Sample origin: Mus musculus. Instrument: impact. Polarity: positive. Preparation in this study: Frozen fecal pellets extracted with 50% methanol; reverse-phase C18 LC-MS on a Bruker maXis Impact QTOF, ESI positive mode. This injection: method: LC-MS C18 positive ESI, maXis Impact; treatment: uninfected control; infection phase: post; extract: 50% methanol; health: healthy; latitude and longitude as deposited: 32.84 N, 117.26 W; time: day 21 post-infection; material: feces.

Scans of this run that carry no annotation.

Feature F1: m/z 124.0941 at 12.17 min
small (below 10%): m/z 64.934, 66.041, 77.045, 79.060, 95.065, 98.954, 103.058, 105.049, 109.080, 120.086, 121.968
medium (10-30%): m/z 62.936, 106.070, 107.074, 121.094
large (above 30% of base peak): m/z 83.066, 122.100, 124.091

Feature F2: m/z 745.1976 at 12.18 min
large (above 30% of base peak): m/z 467.313, 525.356, 725.495, 725.829, 726.169, 728.988, 729.236, 729.489, 743.011, 743.254, 743.510

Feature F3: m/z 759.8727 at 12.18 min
medium (10-30%): m/z 373.239, 420.893, 729.242, 729.490, 741.009, 743.011, 745.185
large (above 30% of base peak): m/z 216.927, 226.954, 352.899, 739.992, 740.243, 740.495, 740.742

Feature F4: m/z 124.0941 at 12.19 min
small (below 10%): m/z 62.936, 64.934, 120.087
medium (10-30%): m/z 83.066, 106.069, 107.065, 121.093
large (above 30% of base peak): m/z 122.100, 124.091

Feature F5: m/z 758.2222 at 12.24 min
medium (10-30%): m/z 331.221
large (above 30% of base peak): m/z 117.096, 148.007, 175.137, 431.287, 460.302, 467.305, 480.283, 489.326, 496.337, 502.259, 505.341, 518.344, 525.356, 547.368, 549.368, 576.389, 737.507
